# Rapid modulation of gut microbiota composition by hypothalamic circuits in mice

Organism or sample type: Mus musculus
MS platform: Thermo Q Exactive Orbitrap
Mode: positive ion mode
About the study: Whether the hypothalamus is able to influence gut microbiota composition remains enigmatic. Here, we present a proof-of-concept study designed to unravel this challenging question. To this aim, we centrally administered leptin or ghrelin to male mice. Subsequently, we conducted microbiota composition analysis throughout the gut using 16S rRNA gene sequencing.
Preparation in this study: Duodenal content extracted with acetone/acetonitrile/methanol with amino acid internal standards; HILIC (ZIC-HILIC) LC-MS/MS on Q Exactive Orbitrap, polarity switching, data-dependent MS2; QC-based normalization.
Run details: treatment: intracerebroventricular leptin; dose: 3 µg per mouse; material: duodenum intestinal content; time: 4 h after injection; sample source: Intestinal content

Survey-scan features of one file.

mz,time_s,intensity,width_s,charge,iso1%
72.0808,42,7.0e5,20,-,-
298.2736,42,1.6e5,16,-,-
84.0443,42,1.1e5,37,-,-
81.0476,42,8.8e4,26,-,-
60.0810,45,2.6e5,20,-,-
95.0855,52,3.4e4,13,-,-
369.3513,55,1.3e6,13,1,25
372.3105,55,7.0e5,10,-,-
228.1957,55,6.8e5,10,-,-
244.1906,55,5.9e5,20,-,-
355.2838,55,5.0e5,10,-,-
171.1491,59,1.1e6,17,-,-
168.1019,59,6.4e5,17,-,-
391.2837,59,5.8e5,14,-,-
139.1117,59,5.5e5,10,-,-
210.1124,59,5.2e5,17,-,-
337.2370,59,5.0e5,14,-,-
355.2474,59,4.4e5,14,-,-
408.3103,59,4.1e5,14,1,25
212.1281,59,4.0e5,10,-,-
324.2892,59,3.8e5,14,-,-
251.1850,59,3.3e5,20,-,-
344.2429,59,3.1e5,20,-,-
179.0637,59,3.0e5,17,-,-
432.2821,59,2.4e5,10,-,-
326.3049,59,1.5e5,20,-,-
223.1691,59,9.4e4,10,-,-
175.1317,59,5.3e4,27,-,-
342.2383,62,1.3e6,10,-,-
501.3071,62,1.2e6,10,-,-
60.0447,62,9.8e5,14,-,-
273.1804,62,5.6e5,10,-,-
291.1700,62,5.4e5,10,-,-
372.2487,62,4.7e5,10,-,-
130.0499,62,4.0e5,17,-,-
358.2331,62,3.0e5,10,-,-
285.2170,62,2.8e5,14,-,-
229.1545,62,2.2e5,17,-,-
520.3308,62,2.1e5,20,-,-
110.0200,62,2.0e5,20,-,-
115.0866,62,1.9e5,17,-,-
480.2779,62,1.3e5,14,-,-
220.1331,62,1.1e5,10,-,-
283.1747,62,8.3e4,30,-,-
182.1175,62,7.4e4,37,-,-
502.4974,62,5.0e4,37,-,-
542.3544,65,9.6e5,10,-,-
210.1487,65,9.0e5,17,-,-
427.2913,65,7.7e5,10,-,-
413.2755,65,3.4e5,10,-,-
399.2597,65,3.1e5,10,-,-
385.2441,65,3.0e5,13,-,-
469.3018,65,1.8e5,10,-,-
208.1331,65,1.6e5,14,-,-
300.1916,65,1.3e5,13,-,-
181.1334,65,1.1e5,24,-,-
140.0706,65,4.4e4,43,-,-
215.1389,69,1.5e6,13,-,-
201.1233,69,1.4e6,17,-,-
144.1019,69,3.5e5,20,-,-
136.1121,69,3.0e5,20,-,-
415.2543,69,7.6e4,13,-,-
217.1181,72,3.3e5,17,-,-
130.0611,72,1.9e5,17,-,-
112.0757,72,1.8e5,37,-,-
296.1349,72,1.8e5,13,-,-
124.0756,72,1.7e5,43,-,-
150.0913,72,1.2e5,17,-,-
156.1019,72,6.8e4,27,-,-
88.0393,75,8.4e5,23,-,-
533.3254,75,7.5e5,16,1,29
86.0600,75,6.1e5,23,-,-
593.3327,75,5.6e5,13,-,-
71.0604,75,3.0e5,10,-,-
114.0914,75,2.8e5,30,-,-
123.0852,75,2.5e5,17,-,-
174.1276,75,2.3e5,27,-,-
516.2979,75,1.5e5,16,-,-
158.1175,75,9.7e4,39,-,-
108.0808,75,9.3e4,17,-,-
369.2269,75,7.8e4,13,-,-
335.2212,75,7.7e4,17,-,-
267.1715,75,6.9e4,20,-,-
116.1071,75,5.1e4,16,-,-
150.1278,75,4.9e4,13,-,-
192.1054,75,4.8e4,13,-,-
306.2785,75,4.2e4,17,-,-
76.0757,75,3.8e4,30,-,-
387.2221,75,3.8e4,16,-,-
357.2775,79,5.9e5,10,-,-
123.0590,79,5.1e5,26,-,-
158.0963,79,3.5e5,13,-,-
228.1592,79,3.0e5,17,-,-
180.1018,79,2.6e5,13,-,-
371.2423,79,1.8e5,16,-,-
126.0913,79,1.6e5,43,-,-
62.0603,79,1.5e5,128,-,-
353.2318,79,1.4e5,13,-,-
389.2540,79,1.3e5,29,-,-
154.0862,79,1.0e5,27,-,-
335.1962,79,9.5e4,30,-,-
214.1436,79,9.5e4,30,-,-
387.2363,79,5.1e4,23,-,-
245.0952,82,1.5e6,16,-,-
242.1384,82,1.2e6,10,-,-
188.0738,82,1.1e6,17,-,-
104.0705,82,7.1e5,260,-,-
64.0160,82,4.5e5,16,-,-
174.1124,82,4.3e5,13,-,-
79.9897,82,2.7e5,13,-,-
243.1337,82,2.5e5,17,-,-
154.0498,82,2.1e5,26,-,-
129.1020,82,1.7e5,20,-,-
339.2526,82,1.6e5,10,-,-
172.0967,82,1.1e5,13,-,-
198.1123,82,6.8e4,13,-,-
157.0972,82,5.1e4,33,-,-
81.0253,82,5.0e4,53,-,-
89.0709,82,3.7e4,26,-,-
107.0604,82,3.5e4,16,-,-
86.0235,82,3.3e4,20,-,-
140.1069,85,1.7e6,16,-,-
130.1589,85,1.5e6,16,-,-
212.1491,85,9.9e5,13,-,-
151.0964,85,6.0e5,33,-,-
346.1787,85,5.4e5,13,-,-
168.1230,85,5.1e5,33,-,-
563.2649,85,4.5e5,26,-,-
258.1697,85,2.7e5,19,-,-
186.1124,85,2.2e5,16,-,-
120.0808,85,1.2e5,59,-,-
159.1240,85,5.2e4,43,-,-
360.1945,89,1.4e6,13,-,-
239.1486,89,1.4e6,13,-,-
160.0967,89,9.1e5,16,-,-
376.1896,89,8.5e5,10,-,-
273.1805,89,8.4e5,10,-,-
300.2013,89,7.7e5,13,-,-
455.3223,89,7.2e5,13,-,-
441.3067,89,6.5e5,20,-,-
231.1337,89,6.1e5,13,-,-
832.5909,89,5.8e5,20,-,-
146.0812,89,4.3e5,13,-,-
212.1280,89,4.0e5,16,-,-
392.2175,89,2.8e5,20,-,-
176.0375,89,2.5e5,16,-,-
158.0811,89,2.0e5,23,-,-
101.0709,89,1.9e5,13,-,-
170.1174,89,1.9e5,36,-,-
544.3153,89,1.6e5,20,-,-
459.2632,89,1.6e5,16,-,-
164.0375,89,1.1e5,16,-,-
288.1549,89,9.9e4,23,-,-
142.0862,89,9.5e4,62,-,-
200.1281,89,8.7e4,26,-,-
119.0605,92,1.3e6,13,-,-
164.0817,92,1.3e6,13,-,-
415.2005,92,1.1e6,10,-,-
79.0412,92,1.1e6,13,-,-
80.0493,92,6.4e5,13,-,-
344.2611,92,4.7e5,13,-,-
344.2271,92,3.7e5,16,-,-
224.0736,92,3.3e5,10,-,-
115.0501,92,2.8e5,16,-,-
390.2052,92,1.8e5,19,-,-
342.2022,92,1.5e5,16,-,-
96.0443,92,1.3e5,13,-,-
204.1230,92,8.6e4,20,-,-
85.0669,92,7.6e4,55,-,-
358.2330,95,7.6e5,26,-,-
443.2860,95,7.2e5,13,1,22
401.2384,95,5.2e5,20,-,-
217.1181,95,4.7e5,20,-,-
376.2227,95,3.7e5,20,-,-
386.2283,95,2.8e5,10,-,-
302.1706,98,1.2e6,10,-,-
323.0579,98,9.9e5,10,-,-
246.1520,98,7.9e5,19,-,-
344.2175,98,7.5e5,13,-,-
406.2329,98,6.0e5,16,-,-
388.2536,98,4.8e5,16,-,-
152.1069,98,4.5e5,20,-,-
498.3279,98,4.0e5,13,-,-
377.2271,98,3.9e5,23,-,-
325.2116,98,3.4e5,13,-,-
229.1544,98,3.1e5,13,-,-
802.6753,98,2.4e5,10,1,52
360.2122,98,1.9e5,10,-,-
260.1678,98,1.1e5,26,-,-
128.1070,98,1.0e5,46,-,-
139.0502,102,1.7e6,10,-,-
340.0845,102,1.7e6,13,-,-
187.1076,102,1.5e6,13,1,8
357.1109,102,1.3e6,13,-,-
718.5806,102,1.1e6,10,-,-
256.1023,102,7.1e5,10,-,-
404.2274,102,6.9e5,10,-,-
401.1849,102,6.1e5,10,-,-
227.1752,102,3.9e5,13,-,-
193.1587,102,3.9e5,19,-,-
